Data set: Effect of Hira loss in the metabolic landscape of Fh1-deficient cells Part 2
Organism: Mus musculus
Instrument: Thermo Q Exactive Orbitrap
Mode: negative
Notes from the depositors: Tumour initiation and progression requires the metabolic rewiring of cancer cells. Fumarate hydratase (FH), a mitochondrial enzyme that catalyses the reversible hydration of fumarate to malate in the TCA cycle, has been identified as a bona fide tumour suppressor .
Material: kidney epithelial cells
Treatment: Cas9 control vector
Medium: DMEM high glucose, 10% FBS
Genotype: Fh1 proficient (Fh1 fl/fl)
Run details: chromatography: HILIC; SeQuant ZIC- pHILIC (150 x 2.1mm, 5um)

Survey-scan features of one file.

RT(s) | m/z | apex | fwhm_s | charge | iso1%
261 | 155.010 | 1.7e6 | 15 | - | -
263 | 87.045 | 1.5e6 | 5 | 1 | 9
268 | 93.035 | 1.9e6 | 11 | - | -
274 | 89.025 | 1.6e6 | 13 | - | -
278 | 166.054 | 6.8e6 | 39 | - | -
278 | 91.022 | 3.0e6 | 24 | 1 | 4
278 | 187.072 | 2.0e6 | 23 | 1 | 8
278 | 98.025 | 1.3e6 | 27 | 1 | 5
278 | 94.981 | 1.1e6 | 11 | - | -
279 | 146.046 | 3.4e7 | 24 | 1 | 6
279 | 93.035 | 1.9e6 | 9 | - | -
279 | 116.035 | 1.7e6 | 25 | - | -
284 | 166.054 | 6.8e6 | 8 | - | -
285 | 89.025 | 1.5e6 | 8 | - | -
292 | 87.045 | 1.5e6 | 14 | - | -
292 | 189.040 | 9.6e5 | 20 | 1 | 8
293 | 91.022 | 2.7e6 | 23 | - | -
293 | 93.035 | 1.8e6 | 16 | - | -
297 | 148.044 | 2.3e7 | 16 | 1 | 0
297 | 149.047 | 1.2e6 | 16 | - | -
298 | 203.067 | 1.4e6 | 19 | 1 | 9
298 | 404.189 | 1.0e6 | 40 | 1 | 26
299 | 169.098 | 2.1e6 | 141 | - | -
302 | 93.035 | 1.9e6 | 6 | 1 | 8
312 | 93.035 | 1.8e6 | 10 | - | -
312 | 87.045 | 1.4e6 | 62 | - | -
316 | 203.083 | 1.5e7 | 19 | 1 | 12
316 | 414.171 | 2.0e6 | 18 | 1 | 20
324 | 89.025 | 1.1e6 | 24 | - | -
326 | 101.061 | 8.1e6 | 21 | - | -
327 | 93.035 | 1.8e6 | 15 | - | -
328 | 91.022 | 2.7e6 | 9 | - | -
330 | 101.061 | 7.7e6 | 6 | 1 | 6
332 | 93.035 | 1.8e6 | 6 | - | -
337 | 151.026 | 2.7e6 | 23 | 1 | 5
345 | 259.130 | 1.6e6 | 47 | - | -
351 | 89.025 | 1.1e6 | 15 | - | -
351 | 243.062 | 1.0e6 | 18 | 1 | 12
355 | 166.054 | 6.8e6 | 106 | - | -
357 | 93.035 | 1.9e6 | 23 | - | -
359 | 101.061 | 7.9e6 | 6 | - | -
360 | 237.125 | 4.6e6 | 69 | 1 | 12
360 | 94.981 | 1.5e6 | 87 | - | -
362 | 116.072 | 2.6e7 | 21 | 1 | 6
368 | 94.981 | 1.4e6 | 13 | - | -
369 | 124.122 | 8.4e6 | 21 | 1 | 6
370 | 93.035 | 1.9e6 | 20 | - | -
379 | 94.981 | 1.1e6 | 10 | - | -
381 | 89.025 | 1.0e6 | 29 | - | -
386 | 151.061 | 5.6e6 | 20 | 1 | 6
388 | 101.061 | 8.5e6 | 26 | - | -
388 | 115.077 | 3.2e6 | 182 | - | -
388 | 91.022 | 2.8e6 | 101 | - | -
389 | 80.917 | 1.2e6 | 9 | - | -
389 | 121.030 | 1.2e6 | 271 | - | -
391 | 230.987 | 1.3e6 | 18 | 1 | 7
391 | 94.981 | 1.2e6 | 73 | - | -
395 | 114.056 | 2.0e7 | 21 | 1 | 5
395 | 93.035 | 1.9e6 | 18 | - | -
395 | 87.045 | 1.5e6 | 68 | - | -
396 | 80.917 | 1.7e6 | 23 | - | -
399 | 78.919 | 1.5e6 | 20 | - | -
399 | 116.072 | 1.0e6 | 24 | - | -
401 | 89.025 | 1.0e6 | 33 | - | -
405 | 135.030 | 7.2e6 | 75 | 1 | 5
415 | 101.061 | 8.2e6 | 15 | - | -
425 | 96.970 | 4.0e6 | 9 | - | -
428 | 134.895 | 2.0e6 | 15 | - | -
433 | 134.895 | 1.8e6 | 14 | - | -
437 | 96.970 | 8.1e6 | 11 | - | -
438 | 91.022 | 2.5e6 | 6 | - | -
438 | 87.045 | 1.2e6 | 7 | - | -
442 | 367.106 | 1.7e6 | 17 | 1 | 12
444 | 87.045 | 1.3e6 | 44 | - | -
445 | 96.970 | 1.1e7 | 9 | - | -
445 | 91.022 | 2.2e6 | 7 | - | -
447 | 89.025 | 1.5e6 | 29 | 1 | 4
447 | 92.928 | 9.9e5 | 14 | - | -
448 | 215.033 | 9.3e7 | 22 | 1 | 6
448 | 179.056 | 2.7e6 | 25 | 1 | 9
450 | 238.025 | 1.2e6 | 24 | - | -
450 | 170.997 | 1.2e6 | 45 | 1 | 3
453 | 96.970 | 1.4e7 | 7 | - | -
454 | 92.928 | 1.2e6 | 5 | - | -
457 | 91.022 | 1.9e6 | 11 | - | -
457 | 196.074 | 1.0e6 | 19 | 1 | 10
458 | 180.067 | 2.4e7 | 24 | 1 | 9
458 | 246.057 | 8.6e6 | 46 | 1 | 7
458 | 169.098 | 3.1e6 | 29 | 1 | 9
458 | 218.040 | 1.8e6 | 23 | - | -
458 | 208.935 | 1.0e6 | 38 | - | -
459 | 216.043 | 5.1e6 | 21 | - | -
460 | 196.065 | 1.1e6 | 48 | - | -
464 | 96.970 | 1.7e7 | 14 | - | -
464 | 92.928 | 1.9e6 | 13 | - | -
464 | 94.925 | 1.3e6 | 18 | - | -
469 | 115.077 | 1.8e6 | 15 | - | -
471 | 89.024 | 1.1e6 | 21 | - | -
472 | 96.970 | 1.8e7 | 11 | - | -
472 | 128.035 | 5.1e6 | 23 | - | -
472 | 117.019 | 1.3e6 | 26 | - | -
473 | 157.037 | 4.7e6 | 15 | 1 | 5
474 | 98.967 | 6.6e6 | 41 | - | -
481 | 135.030 | 1.1e6 | 8 | - | -
484 | 117.019 | 2.2e6 | 13 | - | -
487 | 96.970 | 1.9e7 | 18 | - | -
489 | 128.035 | 8.7e6 | 29 | 1 | 6
491 | 98.967 | 7.4e6 | 20 | - | -
493 | 217.048 | 1.7e8 | 14 | 1 | 7
493 | 92.928 | 1.4e6 | 16 | - | -
494 | 287.052 | 3.8e6 | 8 | 1 | 10
494 | 87.045 | 1.4e6 | 11 | - | -
496 | 89.025 | 1.4e6 | 30 | - | -
496 | 135.030 | 1.4e6 | 5 | 1 | 5
497 | 181.072 | 5.1e7 | 18 | 1 | 7
497 | 93.035 | 1.8e6 | 16 | - | -
497 | 129.092 | 1.1e6 | 38 | - | -
498 | 371.137 | 6.4e6 | 19 | 1 | 14
498 | 134.895 | 2.2e6 | 11 | - | -
500 | 166.054 | 4.7e6 | 9 | - | -
500 | 370.141 | 1.6e6 | 19 | - | -
502 | 115.077 | 3.2e6 | 47 | - | -
503 | 211.001 | 1.6e6 | 10 | 1 | 7
505 | 129.092 | 1.3e6 | 125 | - | -
505 | 98.967 | 1.2e6 | 16 | - | -
506 | 392.160 | 9.8e5 | 16 | 1 | 15
510 | 93.035 | 2.0e6 | 19 | 1 | 8
510 | 167.021 | 1.2e6 | 13 | 1 | 6
510 | 135.030 | 1.2e6 | 13 | - | -
510 | 173.093 | 1.0e6 | 14 | 1 | 8
512 | 117.019 | 1.2e6 | 41 | - | -
513 | 165.041 | 2.3e6 | 20 | 1 | 6
513 | 87.045 | 1.4e6 | 28 | - | -
515 | 89.024 | 1.1e6 | 4 | - | -
519 | 166.054 | 7.1e6 | 54 | - | -
519 | 94.981 | 1.2e6 | 30 | - | -
519 | 89.025 | 1.1e6 | 13 | - | -
522 | 96.970 | 1.7e6 | 18 | - | -
525 | 245.114 | 3.7e6 | 14 | 1 | 10
526 | 94.981 | 1.1e6 | 14 | - | -
527 | 89.025 | 1.3e6 | 9 | - | -
530 | 87.045 | 1.5e6 | 25 | - | -
531 | 93.035 | 1.8e6 | 13 | - | -
532 | 245.043 | 1.5e7 | 13 | 1 | 7
537 | 369.121 | 1.4e6 | 28 | 1 | 17
539 | 115.077 | 2.9e6 | 16 | - | -
539 | 94.981 | 1.1e6 | 9 | - | -
540 | 96.970 | 1.5e6 | 5 | - | -
540 | 216.036 | 1.5e6 | 37 | - | -
541 | 89.025 | 3.1e6 | 14 | - | -
541 | 169.098 | 1.8e6 | 40 | 1 | 9
542 | 179.056 | 5.4e6 | 39 | - | -
542 | 349.162 | 2.8e6 | 21 | - | -
542 | 359.120 | 2.6e6 | 16 | 1 | 14
542 | 101.024 | 1.2e6 | 14 | - | -
544 | 119.035 | 1.1e6 | 16 | 1 | 6
546 | 215.033 | 2.4e7 | 37 | - | -
546 | 217.030 | 7.8e6 | 37 | 1 | 6
546 | 96.970 | 1.4e6 | 7 | - | -
547 | 101.024 | 1.3e6 | 7 | - | -
549 | 91.022 | 2.8e6 | 64 | - | -
549 | 119.054 | 1.9e6 | 5 | - | -
550 | 89.025 | 3.2e6 | 6 | - | -
551 | 211.084 | 1.0e6 | 16 | 1 | 14
552 | 417.188 | 1.4e6 | 41 | 1 | 22
552 | 300.130 | 1.4e6 | 16 | 1 | 11
554 | 242.052 | 1.9e6 | 36 | - | -
554 | 383.101 | 1.2e6 | 24 | - | -
555 | 195.051 | 5.9e7 | 16 | 1 | 7
555 | 119.054 | 3.6e6 | 14 | 1 | 14
555 | 89.025 | 3.1e6 | 5 | - | -
555 | 329.139 | 2.3e6 | 15 | - | -
555 | 131.046 | 1.9e6 | 5 | - | -
555 | 96.970 | 1.4e6 | 10 | - | -
555 | 119.035 | 1.2e6 | 11 | - | -
556 | 298.115 | 8.3e7 | 16 | 1 | 11
556 | 118.051 | 8.0e7 | 16 | 1 | 0
556 | 259.091 | 3.0e6 | 14 | 1 | 8
557 | 101.061 | 8.2e6 | 121 | - | -
559 | 115.077 | 3.0e6 | 11 | - | -
559 | 311.110 | 1.8e6 | 17 | 1 | 12
560 | 166.054 | 5.9e6 | 12 | - | -
560 | 131.046 | 2.1e6 | 19 | 1 | 6
561 | 367.106 | 5.4e6 | 32 | 1 | 15
561 | 366.109 | 1.3e6 | 35 | - | -
561 | 71.014 | 1.0e6 | 20 | - | -
562 | 96.970 | 1.6e6 | 12 | - | -
562 | 277.033 | 1.3e6 | 31 | - | -
564 | 101.024 | 1.4e6 | 24 | - | -
564 | 347.103 | 1.4e6 | 14 | 1 | 12
564 | 119.035 | 1.2e6 | 19 | - | -
565 | 89.025 | 3.5e6 | 30 | - | -
565 | 113.025 | 2.0e6 | 45 | 1 | 7
565 | 161.046 | 1.4e6 | 52 | 1 | 8
566 | 308.099 | 1.8e6 | 11 | 1 | 12
567 | 170.997 | 1.5e6 | 59 | 1 | 5
567 | 71.014 | 1.1e6 | 20 | - | -
569 | 335.096 | 1.5e6 | 16 | 1 | 13
570 | 304.071 | 1.0e7 | 19 | - | -
570 | 271.004 | 1.4e6 | 9 | - | -
571 | 130.051 | 1.4e6 | 6 | 1 | 8
573 | 115.077 | 3.2e6 | 11 | - | -
573 | 124.003 | 1.4e6 | 10 | - | -
575 | 130.051 | 2.1e6 | 11 | 1 | 6
575 | 499.052 | 1.5e6 | 10 | 1 | 16
576 | 249.022 | 1.1e7 | 11 | 1 | 4
576 | 125.007 | 1.7e6 | 16 | - | -
577 | 124.007 | 2.1e8 | 16 | 1 | 0
577 | 88.040 | 1.4e7 | 5 | 1 | 2
577 | 93.035 | 1.8e6 | 15 | - | -
578 | 125.011 | 4.7e6 | 16 | - | -
578 | 91.022 | 3.0e6 | 20 | - | -
580 | 93.035 | 1.7e6 | 10 | - | -
580 | 124.013 | 1.2e6 | 10 | - | -
580 | 101.025 | 1.1e6 | 11 | - | -
580 | 96.970 | 1.0e6 | 6 | - | -
581 | 121.030 | 1.5e6 | 311 | - | -
581 | 506.125 | 1.1e6 | 10 | 1 | 15
582 | 381.111 | 8.4e6 | 12 | 1 | 11
583 | 88.040 | 3.1e7 | 12 | 1 | 4
583 | 165.019 | 1.8e6 | 22 | 1 | 8
583 | 310.126 | 1.1e6 | 14 | 1 | 13
585 | 130.062 | 8.0e6 | 11 | 1 | 5
585 | 94.981 | 1.5e6 | 61 | - | -
585 | 302.101 | 1.4e6 | 14 | 1 | 10
585 | 242.080 | 1.3e6 | 14 | 1 | 7
585 | 96.970 | 1.3e6 | 7 | - | -
586 | 318.096 | 5.1e7 | 14 | 1 | 9
586 | 171.006 | 3.1e7 | 14 | 1 | 3
586 | 387.166 | 5.7e6 | 10 | 1 | 14
586 | 226.049 | 1.6e6 | 14 | 1 | 7
587 | 256.096 | 6.3e6 | 14 | 1 | 10
587 | 197.022 | 5.1e6 | 14 | 1 | 6
587 | 334.126 | 2.2e6 | 12 | 1 | 12
587 | 428.110 | 1.2e6 | 10 | 1 | 12
588 | 126.003 | 2.5e6 | 9 | - | -
590 | 154.062 | 2.9e7 | 26 | 1 | 7
591 | 88.040 | 1.6e7 | 6 | - | -
592 | 166.054 | 4.8e6 | 21 | - | -
595 | 161.057 | 1.1e6 | 15 | 1 | 7
596 | 93.035 | 1.8e6 | 6 | - | -
597 | 288.120 | 1.5e7 | 13 | 1 | 12
598 | 166.054 | 5.4e6 | 6 | - | -
598 | 87.045 | 1.5e6 | 89 | - | -
600 | 288.076 | 1.0e6 | 13 | 1 | 9
600 | 231.099 | 1.0e6 | 14 | 1 | 12
602 | 108.013 | 2.6e6 | 11 | 1 | 2
602 | 96.970 | 1.1e6 | 14 | - | -
607 | 166.054 | 5.6e6 | 10 | - | -
611 | 115.077 | 3.1e6 | 34 | - | -
615 | 168.043 | 1.7e6 | 14 | 1 | 4
615 | 94.981 | 1.1e6 | 14 | - | -
616 | 96.970 | 1.4e6 | 15 | - | -
616 | 101.072 | 1.0e6 | 6 | - | -
618 | 313.113 | 7.0e6 | 19 | 1 | 12
618 | 356.150 | 3.9e6 | 17 | 1 | 14
618 | 107.025 | 1.1e6 | 11 | - | -
620 | 145.062 | 4.1e8 | 12 | 1 | 0
620 | 146.065 | 2.2e7 | 12 | 1 | 2
620 | 127.051 | 1.8e7 | 12 | 1 | 6
620 | 291.131 | 1.1e7 | 14 | 1 | 12
620 | 128.035 | 1.1e7 | 14 | 1 | 5
620 | 146.059 | 3.0e6 | 11 | 1 | 4
620 | 125.036 | 1.7e6 | 11 | 1 | 3
620 | 131.046 | 1.5e6 | 5 | - | -
620 | 101.072 | 1.2e6 | 7 | - | -
621 | 167.044 | 9.8e5 | 31 | - | -
622 | 145.079 | 9.7e5 | 9 | - | -
623 | 195.051 | 1.2e7 | 20 | 1 | 7
626 | 115.077 | 2.9e6 | 33 | - | -
627 | 131.046 | 6.4e6 | 10 | 1 | 4
627 | 93.035 | 1.8e6 | 10 | - | -
630 | 88.040 | 2.0e6 | 21 | - | -
635 | 166.054 | 4.9e6 | 26 | - | -
636 | 93.035 | 1.7e6 | 5 | - | -
639 | 166.054 | 4.8e6 | 20 | - | -
639 | 104.035 | 2.8e6 | 4 | - | -
641 | 94.981 | 1.7e6 | 45 | - | -
642 | 664.119 | 2.9e6 | 10 | 1 | 25
644 | 74.025 | 4.6e6 | 6 | 1 | 3
644 | 237.125 | 3.6e6 | 21 | 1 | 13
644 | 305.099 | 1.3e6 | 8 | - | -
644 | 286.060 | 9.7e5 | 9 | - | -
645 | 104.035 | 4.4e7 | 8 | 1 | 3
645 | 346.056 | 3.2e6 | 10 | 1 | 10
645 | 170.997 | 2.4e6 | 15 | 1 | 4
646 | 217.083 | 3.3e6 | 9 | 1 | 10
647 | 74.025 | 4.1e6 | 6 | 1 | 3
650 | 306.077 | 1.5e8 | 14 | 1 | 10
650 | 662.103 | 8.7e6 | 12 | 1 | 26
650 | 613.161 | 4.2e6 | 10 | 1 | 26
650 | 540.054 | 2.4e6 | 12 | 1 | 17
651 | 218.067 | 4.1e6 | 10 | 1 | 10
651 | 74.025 | 2.2e6 | 10 | - | -
651 | 152.535 | 1.3e6 | 10 | 2 | 12
654 | 93.035 | 1.8e6 | 25 | - | -
655 | 274.105 | 1.5e6 | 11 | 1 | 15
655 | 88.040 | 9.7e5 | 11 | - | -
656 | 214.049 | 1.5e7 | 10 | 1 | 5
656 | 521.133 | 3.5e6 | 10 | 1 | 19
658 | 146.046 | 3.9e8 | 10 | 1 | 0
658 | 128.035 | 3.1e7 | 11 | 1 | 5
658 | 102.056 | 2.8e7 | 7 | 1 | 5
658 | 147.049 | 2.2e7 | 10 | 1 | 2
658 | 115.077 | 3.1e6 | 16 | - | -
660 | 91.022 | 3.1e6 | 20 | - | -
660 | 357.134 | 1.2e6 | 11 | 1 | 15
660 | 293.099 | 1.1e6 | 11 | 1 | 13
660 | 89.025 | 9.8e5 | 30 | - | -
661 | 315.081 | 2.3e6 | 11 | 1 | 12
661 | 146.054 | 1.2e6 | 10 | - | -
662 | 188.056 | 4.1e6 | 9 | 1 | 8
663 | 231.062 | 2.8e7 | 7 | 1 | 8
663 | 87.045 | 1.4e6 | 66 | - | -
663 | 488.163 | 1.1e6 | 7 | 1 | 21
665 | 302.100 | 3.1e6 | 9 | 1 | 12
665 | 115.077 | 2.7e6 | 9 | - | -
666 | 247.094 | 1.3e7 | 9 | 1 | 10
667 | 261.073 | 1.6e7 | 9 | 1 | 9
667 | 96.970 | 9.8e6 | 4 | - | -
667 | 329.112 | 1.2e6 | 10 | 1 | 12
668 | 78.959 | 2.0e6 | 5 | - | -
670 | 304.115 | 1.2e7 | 9 | 1 | 12
672 | 280.036 | 3.8e6 | 10 | 1 | 5
672 | 122.985 | 3.3e6 | 14 | 1 | 3
672 | 427.126 | 3.2e6 | 10 | 1 | 14
672 | 168.043 | 2.4e6 | 12 | 1 | 5
672 | 548.191 | 2.2e6 | 9 | 1 | 18
672 | 95.962 | 1.4e6 | 7 | 1 | 14
672 | 365.125 | 1.1e6 | 10 | 1 | 12
673 | 244.059 | 4.4e7 | 14 | 1 | 6
673 | 96.970 | 3.1e7 | 7 | - | -
673 | 182.059 | 2.8e7 | 12 | 1 | 5
673 | 152.012 | 3.2e6 | 14 | 1 | 4
673 | 78.959 | 3.0e6 | 7 | - | -
673 | 228.064 | 1.7e6 | 12 | 1 | 7
673 | 226.049 | 1.1e6 | 12 | 1 | 8
673 | 242.080 | 9.8e5 | 14 | 1 | 9
675 | 114.020 | 1.1e6 | 7 | 1 | 6
676 | 132.030 | 1.2e8 | 11 | 1 | 5
676 | 133.034 | 5.5e6 | 10 | 1 | 2
676 | 88.040 | 4.8e6 | 12 | 1 | 4
676 | 315.097 | 2.1e6 | 9 | 1 | 12
676 | 93.035 | 1.9e6 | 20 | - | -
676 | 115.004 | 1.8e6 | 12 | 1 | 5
677 | 91.022 | 2.8e6 | 9 | - | -
678 | 115.077 | 2.9e6 | 38 | - | -
681 | 96.970 | 2.6e7 | 13 | - | -
683 | 174.041 | 1.0e7 | 9 | 1 | 6
687 | 93.035 | 1.8e6 | 6 | - | -
687 | 89.025 | 9.9e5 | 11 | - | -
688 | 143.108 | 2.3e6 | 167 | - | -
690 | 94.981 | 1.3e6 | 13 | - | -
693 | 134.047 | 1.8e6 | 20 | 1 | 6
695 | 129.092 | 1.3e6 | 461 | - | -
695 | 89.025 | 9.6e5 | 13 | 1 | 5
696 | 94.981 | 1.3e6 | 23 | - | -
696 | 185.057 | 1.1e6 | 10 | 1 | 7
700 | 175.025 | 1.4e6 | 9 | 1 | 7
702 | 229.083 | 3.7e6 | 9 | 1 | 9
703 | 171.006 | 6.6e6 | 16 | 1 | 3
703 | 203.067 | 4.4e6 | 15 | 1 | 7
703 | 145.062 | 1.8e6 | 8 | 1 | 4
705 | 146.046 | 7.2e6 | 9 | 1 | 6
705 | 233.078 | 3.5e6 | 10 | 1 | 9
705 | 253.050 | 2.1e6 | 8 | 1 | 7
705 | 169.098 | 1.0e6 | 9 | 1 | 8
705 | 349.162 | 9.8e5 | 8 | 1 | 17
706 | 179.056 | 5.5e7 | 9 | 1 | 6
706 | 359.120 | 1.0e7 | 7 | 1 | 13
706 | 258.038 | 5.5e6 | 7 | 1 | 6
706 | 367.106 | 3.7e6 | 6 | 1 | 13
706 | 215.033 | 3.3e6 | 6 | 1 | 6
706 | 323.029 | 2.7e6 | 7 | 1 | 10
706 | 161.046 | 1.9e6 | 9 | 1 | 7
707 | 277.033 | 2.1e6 | 7 | 1 | 7
707 | 274.105 | 1.2e6 | 6 | - | -
708 | 168.991 | 2.4e7 | 6 | 1 | 3
708 | 96.970 | 1.9e7 | 9 | - | -
708 | 117.019 | 1.6e7 | 9 | 1 | 4
708 | 147.030 | 8.0e6 | 10 | 1 | 6
708 | 313.045 | 3.8e6 | 6 | 1 | 9
708 | 349.055 | 2.1e6 | 6 | 1 | 12
708 | 476.075 | 1.6e6 | 6 | 1 | 12
708 | 129.019 | 1.5e6 | 10 | 1 | 6
708 | 392.566 | 9.9e5 | 5 | 2 | 28
710 | 246.968 | 2.8e6 | 6 | - | -
711 | 338.989 | 2.3e7 | 5 | 1 | 7
711 | 87.045 | 1.3e6 | 19 | - | -
711 | 380.027 | 9.6e5 | 6 | - | -
713 | 606.075 | 6.1e7 | 10 | 1 | 18
713 | 78.959 | 2.5e6 | 9 | - | -
715 | 210.029 | 2.3e7 | 10 | 1 | 4
715 | 421.065 | 3.9e6 | 9 | 1 | 9
715 | 93.035 | 1.7e6 | 25 | - | -
715 | 192.018 | 1.7e6 | 9 | 1 | 6
715 | 632.101 | 1.6e6 | 8 | 1 | 18
715 | 302.534 | 1.6e6 | 10 | 2 | 20
717 | 115.077 | 2.7e6 | 22 | - | -
720 | 613.141 | 2.0e6 | 10 | 1 | 27
